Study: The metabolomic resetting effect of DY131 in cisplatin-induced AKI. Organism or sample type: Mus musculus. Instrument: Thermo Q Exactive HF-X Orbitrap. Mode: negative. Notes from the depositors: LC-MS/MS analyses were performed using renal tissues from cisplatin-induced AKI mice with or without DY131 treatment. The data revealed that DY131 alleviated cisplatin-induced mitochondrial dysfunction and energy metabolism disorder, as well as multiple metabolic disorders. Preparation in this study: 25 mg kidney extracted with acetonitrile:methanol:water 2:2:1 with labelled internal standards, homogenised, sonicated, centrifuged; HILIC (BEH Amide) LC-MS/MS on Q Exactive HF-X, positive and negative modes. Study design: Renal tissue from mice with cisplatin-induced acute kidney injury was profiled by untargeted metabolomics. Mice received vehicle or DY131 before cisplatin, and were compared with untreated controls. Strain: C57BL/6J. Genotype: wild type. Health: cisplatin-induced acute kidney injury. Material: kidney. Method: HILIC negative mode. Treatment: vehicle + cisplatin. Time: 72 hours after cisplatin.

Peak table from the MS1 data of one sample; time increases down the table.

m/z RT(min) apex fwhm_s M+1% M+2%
260.077 4.82 2.5e5 8 - -
288.076 4.82 1.5e5 5 - -
140.034 4.82 1.3e5 8 - -
129.678 4.82 7.1e4 5 - -
178.050 4.82 6.8e4 55 - -
212.090 4.84 1.3e5 5 - -
177.039 4.84 4.2e4 11 - -
162.055 4.84 2.7e4 24 - -
208.118 4.85 2.1e5 5 - -
256.235 4.85 7.6e4 61 - -
114.018 4.85 6.5e4 44 - -
253.217 4.85 4.4e4 22 - -
198.089 4.85 4.0e4 5 - -
150.055 4.85 3.6e4 18 - -
200.103 4.87 2.9e4 6 - -
184.061 4.87 1.9e4 6 - -
316.116 4.88 4.2e4 5 - -
227.139 4.88 3.1e4 17 - -
282.251 4.88 3.0e4 24 - -
92.024 4.88 3.0e4 6 - -
303.232 4.88 2.8e4 32 - -
120.011 4.90 1.5e5 8 - -
172.060 4.90 9.5e4 32 - -
190.994 4.90 6.7e4 7 - -
105.978 4.90 4.5e4 6 - -
96.008 4.90 3.8e4 24 - -
145.006 4.90 3.6e4 8 - -
199.169 4.90 2.3e4 20 - -
194.081 4.90 1.9e4 6 - -
250.963 4.91 3.3e4 4 - -
173.985 4.91 3.1e4 7 - -
109.039 4.93 5.6e4 7 - -
283.077 4.93 5.4e4 5 - -
371.058 4.93 2.3e4 4 - -
149.045 4.93 1.7e4 5 - -
304.097 4.94 1.3e5 6 - -
230.102 4.94 9.5e4 10 - -
367.104 4.94 3.1e4 6 - -
219.977 4.94 2.4e4 20 - -
299.005 4.94 1.8e4 4 - -
163.017 4.94 1.4e4 8 - -
125.899 4.96 1.2e5 22 - -
139.025 4.96 7.5e4 6 - -
220.995 4.96 4.0e4 18 - -
227.201 4.97 2.5e4 20 - -
314.064 5.00 1.1e5 17 - -
132.867 5.00 3.8e4 21 - -
316.061 5.00 3.4e4 9 - -
219.007 5.00 2.4e4 6 - -
181.047 5.04 1.4e5 4 - -
109.051 5.04 4.9e4 12 - -
127.896 5.04 4.2e4 22 - -
86.006 5.04 3.2e4 9 - -
293.175 5.04 2.2e4 16 - -
93.033 5.04 1.8e4 10 - -
174.076 5.05 1.4e5 6 - -
203.022 5.05 1.0e5 23 - -
174.991 5.05 1.0e5 23 - -
113.023 5.05 8.2e4 7 - -
374.991 5.05 3.7e4 15 - -
134.864 5.05 3.5e4 11 - -
402.088 5.05 3.4e4 10 - -
236.077 5.05 2.8e4 8 - -
160.910 5.05 2.8e4 19 - -
214.002 5.05 2.2e4 7 - -
299.072 5.07 2.5e5 7 11 -
144.065 5.07 1.7e5 4 - -
272.054 5.07 1.3e5 7 - -
223.056 5.07 5.1e4 9 - -
335.134 5.07 2.6e4 6 - -
250.144 5.07 2.3e4 21 - -
295.227 5.07 1.7e4 18 - -
142.050 5.08 1.6e5 9 - -
74.024 5.08 7.0e4 11 - -
340.125 5.08 3.5e4 5 - -
274.051 5.08 3.2e4 6 - -
318.050 5.08 3.1e4 7 - -
397.145 5.08 2.9e4 5 - -
234.975 5.08 2.4e4 15 - -
159.048 5.10 3.0e4 9 - -
165.054 5.10 2.5e4 14 - -
197.042 5.11 3.7e4 15 - -
245.043 5.11 3.3e4 14 - -
139.025 5.13 7.8e4 7 - -
187.096 5.13 4.3e4 41 - -
154.036 5.13 4.0e4 16 - -
123.901 5.14 2.8e5 21 - -
146.965 5.14 1.9e5 16 - -
102.018 5.14 1.8e5 8 - -
267.073 5.14 9.7e4 5 - -
254.014 5.14 5.6e4 16 - -
172.957 5.14 4.5e4 5 - -
226.996 5.14 3.0e4 8 - -
185.081 5.14 2.6e4 13 - -
192.958 5.14 2.6e4 14 - -
186.112 5.14 1.9e4 7 - -
202.025 5.16 7.0e4 29 - -
150.038 5.16 4.8e4 4 - -
259.012 5.16 2.3e4 9 - -
244.066 5.18 7.0e4 7 - -
306.033 5.18 4.4e4 6 - -
219.044 5.18 3.6e4 6 - -
82.953 5.19 3.2e4 14 - -
212.067 5.19 3.2e4 7 - -
245.992 5.19 2.6e4 7 - -
302.072 5.21 4.5e4 5 - -
100.003 5.21 3.9e4 21 - -
193.034 5.21 3.2e4 4 - -
325.183 5.21 2.3e4 6 - -
82.029 5.21 2.0e4 7 - -
340.124 5.22 2.5e5 4 - -
144.029 5.22 2.4e5 10 - -
366.108 5.22 1.0e5 4 - -
122.975 5.22 9.9e4 21 - -
95.024 5.22 7.8e4 25 - -
229.082 5.22 6.6e4 7 - -
191.019 5.22 5.3e4 5 - -
263.077 5.22 5.0e4 3 - -
299.005 5.22 3.4e4 4 - -
365.085 5.24 2.7e5 7 - -
88.003 5.24 1.6e5 13 - -
115.039 5.24 1.6e5 18 - -
152.995 5.24 1.2e5 8 - -
211.001 5.24 1.1e5 3 - -
188.055 5.24 9.0e4 11 - -
368.109 5.24 5.7e4 4 - -
415.145 5.25 8.8e4 4 - -
78.958 5.25 7.9e4 7 - -
169.061 5.25 7.1e4 7 - -
281.996 5.27 2.0e5 5 - -
346.989 5.27 7.3e4 5 - -
173.081 5.27 6.2e4 6 - -
158.909 5.27 4.4e4 7 - -
624.065 5.28 2.6e5 4 - -
81.952 5.28 1.7e5 5 - -
206.010 5.28 8.6e4 5 - -
106.980 5.30 2.0e5 5 - -
279.232 5.30 1.6e5 180 - -
286.977 5.30 6.2e4 6 - -
359.050 5.31 7.3e4 12 - -
120.037 5.33 1.5e5 327 - -
117.018 5.33 1.4e5 5 - -
218.006 5.34 1.0e5 15 - -
403.102 5.34 5.4e4 6 - -
364.091 5.34 5.4e4 4 - -
260.023 5.36 2.4e5 5 - -
127.636 5.36 1.5e5 4 - -
279.059 5.37 2.2e5 4 - -
281.248 5.37 1.8e5 207 - -
275.032 5.37 1.7e5 4 - -
366.108 5.37 1.4e5 6 - -
75.007 5.37 1.3e5 53 - -
286.024 5.37 9.9e4 5 - -
122.975 5.37 9.2e4 10 - -
157.122 5.37 6.9e4 11 - -
94.029 5.37 5.1e4 12 - -
80.964 5.37 4.0e4 6 - -
170.045 5.37 3.8e4 9 - -
143.034 5.39 2.8e5 8 - -
296.134 5.39 2.7e5 4 - -
85.028 5.39 2.2e5 14 - -
131.034 5.39 1.7e5 16 - -
71.013 5.39 1.5e5 6 - -
105.018 5.39 1.4e5 18 - -
192.032 5.39 8.4e4 7 - -
210.037 5.39 7.3e4 5 - -
95.951 5.39 6.9e4 7 - -
237.090 5.39 5.5e4 11 - -
149.044 5.40 2.0e5 5 - -
204.087 5.40 1.1e5 5 - -
99.007 5.40 8.4e4 16 - -
127.014 5.40 7.7e4 27 - -
274.060 5.40 7.2e4 5 - -
191.019 5.40 5.7e4 8 - -
163.024 5.40 4.7e4 6 - -
340.124 5.40 4.6e4 6 - -
198.074 5.40 3.3e4 5 - -
196.001 5.42 1.5e5 10 - -
261.028 5.42 7.7e4 4 - -
102.018 5.42 6.9e4 18 - -
327.180 5.42 5.3e4 11 - -
125.899 5.44 1.0e5 13 - -
96.968 5.44 6.9e4 12 - -
208.984 5.44 5.4e4 6 - -
324.072 5.44 5.1e4 4 - -
133.013 5.44 4.1e4 6 - -
100.003 5.44 3.9e4 14 - -
276.072 5.44 3.9e4 3 - -
338.055 5.44 3.7e4 3 - -
118.040 5.44 2.9e4 6 - -
269.212 5.44 2.7e4 6 - -
207.063 5.44 2.6e4 6 - -
302.072 5.45 6.7e4 6 - -
177.039 5.45 5.4e4 10 - -
203.022 5.45 5.2e4 12 - -
159.029 5.45 4.8e4 6 - -
254.014 5.45 3.4e4 6 - -
173.081 5.45 3.4e4 10 - -
96.008 5.45 2.9e4 9 - -
290.059 5.45 1.5e4 5 - -
